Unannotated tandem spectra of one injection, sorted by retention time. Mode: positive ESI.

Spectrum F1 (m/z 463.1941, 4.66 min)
463.1938 100
461.2731 4
461.2403 5
447.1523 2
443.2656 4
401.2107 2
392.8865 2
387.2687 2
362.2688 4
357.7284 2
349.6754 2
349.1060 2
347.1104 12
346.8906 2
331.1902 2
277.2058 1
275.1214 2
273.1793 2
261.1119 2
260.0675 2
243.0599 2
233.0801 3
229.0995 2
227.1292 3
220.1756 3
219.1758 3
203.1447 2
200.0381 2
189.2237 3
188.1303 2
181.0389 2
165.0756 2
153.1432 2
141.0912 1
123.1241 2
97.0739 2

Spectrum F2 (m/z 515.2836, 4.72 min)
513.3635 14
513.2648 10
478.9922 8
468.3862 10
463.1958 8
461.3288 8
437.2036 8
422.1891 10
405.1913 8
403.1968 8
398.2804 8
382.0741 12
368.1569 8
363.1751 9
349.1990 12
346.6728 9
345.2726 9
337.1148 10
319.1017 7
309.1746 10
307.1917 7
299.1240 8
295.1566 7
294.2190 8
278.2083 7
277.1813 11
271.1492 7
269.1352 100
269.0937 12
261.0582 7
257.9688 8
233.0773 12
193.0829 7
171.0290 8
161.1362 8
135.1152 11

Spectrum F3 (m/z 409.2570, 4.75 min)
409.2564 100
407.2376 9
406.3331 2
394.2041 2
393.2446 2
391.2362 2
386.1999 2
373.2684 2
370.2542 2
356.1695 2
355.2558 2
351.1536 3
337.2430 2
335.2208 2
318.1239 3
304.0714 2
301.2500 2
297.1649 2
281.1661 2
274.1807 2
269.1307 3
255.1453 2
230.8496 2
188.9623 2
187.1467 2
179.1022 2
170.0155 2
163.1491 2
159.1180 3
133.0856 2
119.0900 2
107.0841 2
105.0335 2
99.0830 2
83.0890 3
80.9466 2

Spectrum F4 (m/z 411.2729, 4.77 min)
411.2717 100
409.2581 98
409.2224 12
409.1886 9
395.2447 7
393.2297 7
393.1921 4
379.2533 5
376.3088 5
371.2131 4
350.1683 4
341.2650 4
317.2293 5
297.2281 5
297.1365 6
296.9567 6
281.2562 4
259.1512 5
255.1210 4
254.2065 5
247.1212 4
247.0786 5
245.0516 6
233.0842 4
223.0369 8
215.1448 4
191.1741 5
189.1153 4
187.1443 4
161.0585 6
148.1145 4
138.1020 5
133.0869 4
125.0993 5
123.0754 5
115.9226 7

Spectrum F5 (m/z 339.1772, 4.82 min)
339.1789 19
337.1040 100

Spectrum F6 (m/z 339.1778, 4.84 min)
339.1773 25
337.1039 100
211.0941 5

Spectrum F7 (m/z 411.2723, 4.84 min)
411.2716 87
409.2573 100
300.1750 5

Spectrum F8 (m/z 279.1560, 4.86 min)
279.1589 100
277.1710 6
276.1629 6
261.2162 9
259.1273 11
248.1489 8
246.1511 10
242.0781 8
225.1368 9
225.0434 8
221.0393 7
215.0220 7
211.0736 11
205.1180 9
205.0510 10
191.1804 7
191.0823 8
183.0934 10
173.0737 9
171.0312 15
165.1268 7
165.0852 7
163.1420 8
158.1019 11
147.1194 7
143.0478 12
139.1149 7
135.1168 17
135.0739 9
121.0681 7
105.0684 9
100.9861 7
97.1004 7
93.0705 7
81.0744 13

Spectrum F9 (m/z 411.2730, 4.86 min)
411.2692 35
409.2549 100
409.1815 6
369.1830 5
357.2707 6
328.9797 5
269.1407 5

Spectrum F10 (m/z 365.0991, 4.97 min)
365.1017 100
363.4479 2
363.2198 8
363.1327 2
354.7490 3
347.2204 2
347.1716 2
345.2708 2
333.1727 2
321.1139 2
319.1432 2
311.6651 3
310.1349 2
291.2033 3
281.1447 2
273.1087 2
271.2077 2
267.0816 2
259.0847 5
257.0462 3
243.1038 3
239.1299 2
206.1220 3
195.1174 2
193.1228 2
189.1151 2
173.1152 2
170.1006 2
158.9940 3
149.0592 2
143.0736 2
141.0676 2
127.0741 2
125.1099 2
125.0851 3
113.0571 2

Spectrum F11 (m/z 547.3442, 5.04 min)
545.3521 41
529.2847 7
527.3208 8
511.5182 10
491.2838 8
472.2553 7
433.2849 11
399.1931 6
373.1739 7
371.2104 9
344.6657 6
343.1447 9
338.1069 16
337.1046 100
326.1029 6
314.9104 6
264.2034 6
262.1563 6
261.1101 7
253.1065 6
251.1236 6
249.1051 6
243.1391 6
235.9228 6
233.0811 24
227.1288 6
210.1403 6
210.0555 7
163.1562 6
153.0904 6
149.1419 8
142.0923 6
140.0725 7
133.0506 6
127.1102 9
97.0899 6

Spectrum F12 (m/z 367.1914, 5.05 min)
365.2328 9
365.1912 9
365.1367 100
255.0604 4
211.0945 7
180.9935 13
162.9803 5

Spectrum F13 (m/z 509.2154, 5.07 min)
509.2154 100
507.2916 28
506.2722 7
473.3695 6
465.2439 5
455.2868 7
449.1794 5
420.0049 5
411.2503 6
393.1743 6
365.2415 5
357.2738 5
354.2047 6
333.2454 12
327.1996 5
326.2699 5
315.1545 5
304.1848 6
275.2061 4
267.1644 5
265.1400 4
256.1098 5
255.1724 6
249.1034 9
247.1817 7
230.1548 5
203.1326 5
193.1160 5
188.1135 5
177.0541 4
164.1431 6
155.0950 5
150.1010 7
130.0761 5
123.0422 5
96.0851 6

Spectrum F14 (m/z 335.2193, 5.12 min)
335.2194 100
333.1980 1

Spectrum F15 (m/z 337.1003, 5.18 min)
337.1041 100
335.2194 29

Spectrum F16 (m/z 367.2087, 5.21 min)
367.2093 73
365.2277 36
365.1887 12
365.1358 100
364.9638 5
311.1259 6
249.1407 4
105.0302 5

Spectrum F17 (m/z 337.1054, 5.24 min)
337.1045 100
335.2196 11

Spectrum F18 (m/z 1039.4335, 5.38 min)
1039.4379 100
1035.4490 9
1029.2678 8
980.4237 12
979.4388 11
979.3979 16
938.3702 8
920.3969 18
919.3806 17
860.3664 10
859.3824 11
812.3850 9
800.3816 14
799.3481 23
722.2599 8
709.0728 8
697.3723 9
695.7286 9
679.2863 8
664.9130 8
537.2809 10
477.2668 11
447.2354 9
417.2335 19
417.1431 9
409.1583 8
307.1149 9
307.0004 9
291.1600 11
255.1146 14
237.1269 8
231.1177 8
182.1103 9
145.0949 9
143.0858 10
128.0633 9

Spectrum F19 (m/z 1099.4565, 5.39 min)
1099.4556 100
1096.4137 1
1041.4747 2
1040.4437 6
1039.4288 13
981.4097 2
980.4250 2
979.4114 8
920.4048 3
919.3913 6
860.3915 3
860.3576 2
859.3841 2
799.3528 6
740.3414 2
739.3297 3
679.3157 4
619.2907 6
477.2663 3
418.2504 1
417.2537 1
357.2234 2
339.2017 1
337.0912 2
289.1580 2
271.1472 1
211.1495 2
205.0998 2
193.1002 3
183.1238 2
181.0960 2
179.0882 2
172.9872 2
169.0972 2
167.0840 2
141.0676 1

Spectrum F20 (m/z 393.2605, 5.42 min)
393.2620 100
391.2505 6
391.2166 2
391.0377 2
386.1739 1
381.1104 3
377.2391 2
373.2373 3
371.8484 3
368.0350 2
355.2558 2
349.1788 2
340.1421 3
337.8870 3
337.6751 3
337.1099 2
334.1072 3
333.2031 2
319.0816 2
313.2332 2
285.0605 3
285.0334 1
276.2090 2
253.1500 2
229.1109 2
229.0131 3
209.1477 1
195.1403 2
189.1119 3
189.0461 3
181.0481 2
171.1059 2
149.0611 2
127.1082 2

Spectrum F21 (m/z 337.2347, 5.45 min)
337.2349 100
335.2268 4

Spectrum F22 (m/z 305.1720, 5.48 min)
305.1694 100
303.3062 3
303.1906 3
303.1537 6
288.1877 6
286.2185 3
280.1454 3
261.1762 3
259.0232 3
245.1568 3
240.1241 4
213.1102 4
211.0544 3
210.0639 4
208.9218 5
179.1460 5
178.9788 4
158.0513 5
157.0429 3
133.0995 3
129.0648 3
123.0808 4
85.0538 3

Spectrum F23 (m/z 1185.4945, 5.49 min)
1185.4939 100
1127.4855 3
1126.4712 11
1125.4691 14
1125.3571 2
1067.4629 3
1066.4670 4
1065.4589 12
1007.4478 2
1006.4406 3
1005.4398 6
947.4238 2
946.4009 4
945.4121 4
886.3848 2
885.3769 4
827.3796 2
765.3571 3
705.3384 2
623.3326 2
593.2307 2
563.2996 6
504.2931 3
503.2751 2
443.2599 3
329.1909 2
325.1995 2
273.1518 2
271.1429 2
257.1293 2
245.1319 2
221.1186 2
219.1152 2
193.1001 3
181.0995 2
169.1020 2

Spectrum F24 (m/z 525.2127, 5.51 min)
525.2078 100
523.3144 14
522.3109 4
505.3533 5
491.3666 5
409.1217 6
407.1895 5
403.1662 4
402.1706 3
385.2733 7
371.1648 4
359.2930 6
349.1737 3
345.1408 3
339.2409 4
305.0987 19
295.2259 3
294.2496 3
288.1938 5
283.0175 3
274.0723 4
269.0800 6
267.1183 4
263.1410 4
261.1448 4
261.1040 14
252.8154 3
251.0528 4
246.2551 4
216.0538 3
197.1307 4
175.1137 3
171.0658 3
163.0751 5
151.1063 3
105.0371 8

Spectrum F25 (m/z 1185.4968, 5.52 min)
1185.4960 100
1144.3164 2
1127.4764 2
1126.4780 8
1125.4799 13
1114.0306 2
1082.6570 2
1067.4604 3
1066.4509 8
1065.4465 10
1006.4266 5
1005.4349 12
947.4001 2
945.4331 5
885.3958 6
826.3794 2
825.3612 3
765.3441 4
563.3063 2
504.2764 3
503.2787 2
424.7375 2
383.2314 2
379.8134 1
359.2078 2
221.1343 2
219.1221 2
207.1121 3
205.0902 1
203.1050 3
195.1181 2
193.1027 2
178.0892 1
174.1051 2
167.0891 2
156.0391 1

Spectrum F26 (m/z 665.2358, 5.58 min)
352.1259 25
351.1201 100
338.1079 10
337.1057 46

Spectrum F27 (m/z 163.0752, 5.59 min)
163.0734 100
121.0989 5
119.0509 12
105.0343 27

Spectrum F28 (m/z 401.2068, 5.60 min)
401.2058 100
399.3026 2
399.2120 3
384.2710 2
383.2128 2
380.1041 2
363.2173 2
359.1405 2
346.1437 8
345.1430 13
345.1032 3
338.3335 2
337.1096 2
336.9415 2
327.2045 3
325.7299 2
317.1997 3
289.0817 6
271.2473 2
271.0680 3
269.1910 2
255.1540 3
249.1098 2
233.0816 2
221.0831 3
219.0114 2
217.0747 2
197.0253 5
196.0709 2
176.1175 2
165.0794 3
146.9708 2
145.0083 2
144.9415 3
143.0546 2
111.0384 3

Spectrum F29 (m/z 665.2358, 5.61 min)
663.4251 7
352.1243 17
351.1215 100
338.1064 14
337.1045 64
335.1302 4

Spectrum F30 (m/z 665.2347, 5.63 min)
663.4294 55
661.6275 4
661.5507 6
479.2633 4
391.2446 7
367.1734 4
353.1306 5
352.1231 17
351.1214 100
349.2287 4
338.1069 15
337.1054 66
215.0294 4
133.0845 8

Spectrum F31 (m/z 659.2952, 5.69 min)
346.1815 11
345.1797 100
338.1054 5
337.1052 21

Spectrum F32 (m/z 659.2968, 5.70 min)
657.4106 6
387.1765 4
365.1465 7
351.1254 4
346.1865 13
346.1569 6
345.1791 100
343.2239 16
338.1066 5
337.1063 17
315.1942 5
155.1001 5
131.0838 4
125.0966 4

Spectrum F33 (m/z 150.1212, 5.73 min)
137.1088 7
135.1043 68
134.0924 19
122.0959 7
121.1083 10
120.1229 9
120.0846 6
106.0411 13
105.0339 100
97.9932 10

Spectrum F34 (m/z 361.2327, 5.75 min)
361.2334 100
359.2203 25
346.2439 5
344.2635 7
336.8949 5
321.0850 14
319.1397 6
317.1973 6
305.2971 13
271.1653 10
270.1746 6
262.1865 7
243.1603 5
226.9546 8
209.1502 6
207.1407 7
193.0292 7
184.1702 6
183.0447 10
164.9282 7
163.0760 59
135.1184 7
119.0868 6
83.0827 7
81.0685 9

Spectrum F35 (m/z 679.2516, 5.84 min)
676.9103 5
676.4017 7
366.1407 9
365.1361 52
338.1071 24
337.1040 100

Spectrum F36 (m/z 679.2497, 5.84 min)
676.9044 5
676.4015 6
366.1388 13
365.1359 54
338.1085 19
337.1039 100

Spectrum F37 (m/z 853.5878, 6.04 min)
853.5844 100
851.5873 2
851.5454 3
851.0353 2
850.0419 2
849.5745 2
849.4841 3
834.5451 2
817.9622 2
816.9941 2
816.7017 2
816.0100 3
807.9999 2
796.9822 2
735.9326 2
732.7133 2
642.2601 2
625.0468 2
511.2594 2
489.6533 2
392.2062 2
371.1588 3
366.1334 2
365.1390 3
335.2609 2
277.0800 3
258.3212 2
247.1964 2
223.1466 2
199.1298 2
182.1101 3
177.1034 2
147.0750 2
133.0897 5
121.0628 2
89.0601 4

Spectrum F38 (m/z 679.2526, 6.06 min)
654.3815 5
654.0547 7
366.1401 23
365.1364 100
338.1090 6
337.1039 31
89.0591 4

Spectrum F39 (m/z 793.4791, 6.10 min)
793.4772 100
791.5025 26
790.9991 24
790.9141 1
790.4609 1
782.9925 2
782.4813 1
750.9231 1
750.4274 3
595.3367 1
451.2337 1
407.2050 1
291.2295 3
287.1416 1
247.2050 2
221.1382 2
177.1120 3
175.0964 1
144.0775 1
133.0863 5
89.0607 4

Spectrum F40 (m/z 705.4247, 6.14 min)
705.4241 100
703.4463 19
702.9451 26
695.4317 1
694.9350 2
694.4313 2
365.1363 2
291.2300 2
265.1648 2
247.2063 2
243.1526 2
221.1385 3
177.1116 3
133.0855 5
121.0651 1
89.0593 3
87.0440 1

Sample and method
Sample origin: Homo sapiens
Mass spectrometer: maXis
Study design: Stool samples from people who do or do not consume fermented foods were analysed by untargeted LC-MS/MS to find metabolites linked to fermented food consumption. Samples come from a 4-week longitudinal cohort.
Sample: material: feces
Study: Danone fermentation study
Tags: fecal, fermentation, fermented foods
Accession: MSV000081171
